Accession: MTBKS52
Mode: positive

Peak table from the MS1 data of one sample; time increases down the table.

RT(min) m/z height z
4.47 102.016 9.1e0 -
4.49 772.200 1.6e1 -
4.49 145.927 9.7e0 -
4.49 208.954 6.1e0 -
4.50 130.972 7.1e1 -
4.50 102.024 1.5e1 -
4.52 143.959 1.5e1 -
4.53 715.134 8.8e1 -
4.53 112.018 2.8e1 -
4.53 169.984 1.6e1 -
4.53 699.099 9.1e0 -
4.55 598.178 9.1e0 -
4.56 110.018 2.6e1 -
4.56 307.084 5.1e0 -
4.56 681.200 5.1e0 -
4.57 423.122 6.2e1 -
4.57 711.160 1.3e1 -
4.58 130.013 1.4e1 -
4.58 102.089 5.1e0 -
4.58 128.958 3.6e1 -
4.59 787.216 8.2e1 -
4.60 182.980 1.8e1 -
4.64 113.965 3.9e1 -
4.64 404.139 9.1e0 -
4.64 142.966 9.1e0 -
4.65 560.178 1.2e1 -
4.65 114.989 6.1e0 -
4.66 154.997 1.6e1 -
4.66 137.059 1.6e1 -
4.67 143.951 9.1e0 -
4.69 156.976 1.8e1 -
4.70 130.967 6.8e1 -
4.71 186.961 6.5e1 -
4.71 110.019 2.7e1 -
4.71 101.045 8.1e0 -
4.72 139.026 1.7e1 -
4.74 102.017 1.4e1 -
4.74 112.018 2.8e1 -
4.76 595.143 4.1e1 -
4.76 182.977 1.8e1 -
4.77 111.022 8.7e1 -
4.77 130.007 1.7e1 -
4.79 145.927 8.3e0 -
4.80 113.962 3.3e1 -
4.80 157.994 1.9e1 -
4.80 112.954 5.1e0 -
4.81 112.024 1.8e1 -
4.82 111.519 9.1e0 -
4.85 854.152 6.4e1 -
4.85 165.054 1.9e1 -
4.87 413.571 3.3e1 -
4.87 745.184 2.8e1 -
4.87 158.022 1.3e1 -
4.88 1541.351 4.8e1 -
4.89 177.052 2.6e1 -
4.90 678.171 2.6e1 -
4.90 157.997 2.0e1 -
4.92 463.127 3.4e1 -
4.95 182.975 2.1e1 -
4.95 156.960 1.3e1 -
4.96 119.052 6.7e0 -
4.97 111.523 9.1e0 -
4.98 114.974 1.0e1 -
5.00 139.987 1.1e1 -
5.02 112.020 2.7e1 -
5.02 112.961 1.1e1 -
5.04 100.509 1.2e1 -
5.04 624.219 5.4e0 -
5.06 102.024 2.0e1 -
5.07 139.020 1.4e1 -
5.07 101.049 1.3e1 -
5.08 110.020 2.9e1 -
5.09 578.158 8.3e1 -
5.10 157.998 2.8e1 -
5.12 158.006 3.3e1 -
5.12 744.175 2.0e1 -
5.12 111.982 1.0e1 -
5.13 763.201 3.4e1 -
5.13 159.962 1.7e1 -
5.13 130.013 1.6e1 -
5.13 111.528 9.4e0 -
5.15 113.968 4.8e1 -
5.15 143.957 1.3e1 -
5.16 788.224 1.9e1 -
5.16 100.504 1.1e1 -
5.18 154.996 2.3e1 -
5.18 149.959 1.1e1 -
5.19 639.196 5.1e1 -
5.20 112.961 1.2e1 -
5.22 186.961 6.5e1 -
5.23 112.015 3.3e1 -
5.23 101.043 7.6e0 -
5.24 199.983 1.1e1 -
5.24 112.970 8.1e0 -
5.25 509.103 7.1e0 -
5.27 113.967 4.5e1 -
5.27 110.019 3.0e1 -
5.27 102.021 1.2e1 -
5.27 241.881 8.0e0 -
5.28 130.010 1.6e1 -
5.29 1008.236 5.6e1 -
5.30 112.026 2.1e1 -
5.31 1009.227 4.6e1 -
5.31 829.193 4.2e1 -
5.32 525.136 5.3e1 -
5.32 689.201 1.9e1 -
5.33 508.118 2.0e1 -
5.34 110.025 2.1e1 -
5.36 195.140 2.5e1 -
5.37 186.957 7.4e1 -
5.37 141.965 5.6e1 -
5.37 171.995 2.0e1 -
5.37 159.963 2.0e1 -
5.37 100.508 1.2e1 -
5.38 112.009 2.8e1 -
5.39 145.949 9.1e0 -
5.39 145.918 5.1e0 -
5.40 101.045 1.2e1 -
5.40 114.971 1.1e1 -
5.40 199.984 8.1e0 -
5.41 113.966 4.1e1 -
5.41 111.520 1.2e1 -
5.44 110.017 3.1e1 -
5.46 719.207 5.4e1 -
5.47 140.003 9.1e0 -
5.47 112.969 6.1e0 -
5.48 142.967 7.9e0 -
5.48 126.965 6.1e0 -
5.49 101.070 5.1e0 -
5.51 141.960 5.2e1 -
5.51 147.972 5.1e0 -
5.52 112.018 4.3e1 -
5.52 331.084 3.8e1 -
5.54 141.962 5.9e1 -
5.54 158.000 2.8e1 -
5.54 111.983 1.9e1 -
5.56 303.881 1.2e1 -
5.56 130.022 6.6e0 -
5.56 159.968 2.1e1 -
5.56 110.520 7.1e0 -
5.56 142.961 6.1e0 -
5.57 801.227 5.1e1 -
5.57 111.523 1.3e1 -
5.57 303.900 1.1e1 -
5.59 130.006 1.6e1 -
5.59 115.962 9.9e0 -
5.61 111.987 1.3e1 -
5.62 113.965 4.4e1 -
5.62 757.251 5.1e0 -
5.63 111.517 1.0e1 -
5.64 719.236 8.4e1 -
5.66 145.937 1.2e1 -
5.67 111.976 1.3e1 -
5.67 142.976 7.7e0 -
5.68 131.969 9.1e0 -
5.68 112.960 9.1e0 -
5.70 184.987 2.2e1 -
5.71 171.994 2.3e1 -
5.72 110.022 3.0e1 -
5.74 199.989 1.4e1 -
5.74 208.960 8.6e0 -
5.75 100.514 1.5e1 -
5.75 258.883 9.7e0 -
5.78 128.955 3.9e1 -
5.78 110.017 3.0e1 -
5.78 139.993 8.1e0 -
5.78 156.965 1.6e1 -
5.79 156.969 2.2e1 -
5.80 154.989 1.9e1 -
5.80 114.996 4.1e0 -
5.82 413.029 3.5e1 -
5.83 182.979 2.8e1 -
5.85 690.193 3.4e0 -
5.86 169.976 1.7e1 -
5.87 171.994 2.6e1 -
5.89 100.508 1.4e1 -
5.89 115.963 6.9e0 -
5.89 147.044 4.8e0 -
5.90 145.930 1.5e1 -
5.91 112.018 5.1e1 -
5.91 158.005 2.9e1 -
5.92 151.953 1.3e1 -
5.93 149.965 1.2e1 -
5.94 236.944 1.6e1 -
5.95 186.960 8.3e1 -
5.96 127.964 5.1e0 -
5.97 141.958 4.7e1 -
5.97 113.970 4.3e1 -
5.97 147.969 7.1e0 -
5.98 111.521 1.3e1 -
5.98 241.877 9.9e0 -
5.99 687.190 2.7e1 -
5.99 157.990 1.5e1 -
6.00 111.981 1.5e1 -
6.02 113.965 4.0e1 -
6.04 172.006 1.9e1 -
6.04 633.241 5.1e0 -
6.05 112.015 4.1e1 -
6.09 111.520 1.8e1 -
6.11 100.512 2.4e1 -
